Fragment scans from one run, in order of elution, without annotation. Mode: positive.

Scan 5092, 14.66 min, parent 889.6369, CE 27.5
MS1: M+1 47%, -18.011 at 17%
638.5889; 100 | 91.9533; 44 | 762.5744; 42 | 86.0967; 21 | 670.3618; 16 | 821.6478; 15 | 438.0153; 15 | 219.1652; 13 | 182.9079; 12 | 627.3668; 11 | 263.8205; 11

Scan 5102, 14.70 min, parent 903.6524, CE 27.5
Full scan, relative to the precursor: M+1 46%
652.6022; 100 | 776.5948; 56 | 86.0967; 23 | 835.6695; 14 | 146.9823; 13 | 91.9521; 6 | 612.6029; 4

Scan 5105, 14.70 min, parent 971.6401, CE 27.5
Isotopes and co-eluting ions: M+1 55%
652.6022; 100 | 776.5976; 59 | 835.6655; 16 | 146.9829; 15 | 86.0969; 15 | 91.9493; 9 | 91.9551; 8 | 779.4238; 5 | 304.8574; 4 | 471.0423; 4 | 427.4258; 4 | 531.4418; 4

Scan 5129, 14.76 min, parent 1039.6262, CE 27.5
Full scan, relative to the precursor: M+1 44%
652.6024; 100 | 776.5977; 81 | 835.6719; 37 | 91.9504; 23 | 86.0968; 13 | 146.9824; 9 | 652.4985; 8 | 776.4786; 8 | 837.7058; 6 | 677.6368; 6 | 460.3083; 5

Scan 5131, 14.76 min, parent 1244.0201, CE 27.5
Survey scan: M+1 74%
633.5084; 100 | 653.6065; 54 | 652.6019; 50 | 654.6089; 31 | 777.5996; 31 | 776.5956; 30 | 86.0967; 18 | 411.3488; 15 | 778.5978; 15 | 433.3284; 15 | 146.9824; 13 | 836.6759; 11 | 91.9526; 10 | 439.3801; 9

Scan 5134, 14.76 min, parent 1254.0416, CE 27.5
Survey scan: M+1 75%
91.9535; 100 | 643.5263; 78 | 633.5037; 69 | 411.3474; 30 | 705.5730; 23 | 229.1629; 20 | 507.8313; 20 | 671.1141; 20

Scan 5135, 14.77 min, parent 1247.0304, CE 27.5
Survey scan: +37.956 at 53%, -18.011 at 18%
91.9519; 100 | 634.5060; 44 | 184.0742; 33 | 635.5122; 26 | 652.5971; 25 | 776.5898; 25 | 1211.1031; 22 | 376.2359; 20 | 829.1906; 19 | 1008.4392; 19 | 450.0617; 18 | 122.0425; 16 | 403.2550; 16 | 137.9739; 16

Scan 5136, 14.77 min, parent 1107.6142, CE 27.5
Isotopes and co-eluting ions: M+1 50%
652.5986; 100 | 776.5995; 79 | 91.9515; 47 | 835.6645; 29 | 86.0968; 19 | 779.4797; 19 | 931.2026; 17 | 539.0394; 16 | 684.6360; 16 | 417.3322; 16 | 162.9385; 14 | 80.9048; 14 | 103.0302; 14 | 88.9258; 14

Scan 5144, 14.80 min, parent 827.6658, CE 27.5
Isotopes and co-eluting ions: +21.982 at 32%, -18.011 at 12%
184.0739; 100 | 185.0776; 16 | 186.0785; 7 | 86.0971; 3

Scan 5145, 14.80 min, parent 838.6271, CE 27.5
655.6143; 100 | 146.9822; 48 | 779.6063; 43 | 86.0967; 41 | 654.6085; 38 | 184.0740; 29 | 653.6061; 24 | 778.6026; 10 | 87.0998; 10 | 91.9511; 8 | 148.9870; 6 | 147.9858; 3

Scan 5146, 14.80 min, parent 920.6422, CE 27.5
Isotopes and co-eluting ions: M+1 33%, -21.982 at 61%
652.6011; 100 | 776.5923; 48 | 91.9498; 42 | 86.0967; 24 | 673.3771; 14 | 608.6020; 12 | 910.7421; 12 | 91.0564; 9

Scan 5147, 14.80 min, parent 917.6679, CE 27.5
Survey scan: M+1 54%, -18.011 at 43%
652.6029; 100 | 184.0742; 96 | 776.5963; 54 | 86.0968; 44 | 91.9530; 19 | 835.6696; 16 | 185.0786; 10 | 344.9860; 9 | 309.1324; 9 | 809.1559; 9 | 91.9482; 9 | 149.9837; 9 | 67.9053; 6

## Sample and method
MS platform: Thermo Q Exactive Orbitrap
Run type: pooled QC
Sample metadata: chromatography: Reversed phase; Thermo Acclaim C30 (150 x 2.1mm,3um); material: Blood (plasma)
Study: Diet modulates the protective effects of dimethyl fumarate mediated by the immunometabolic neutrophil receptor HCA2 - Lipidomics
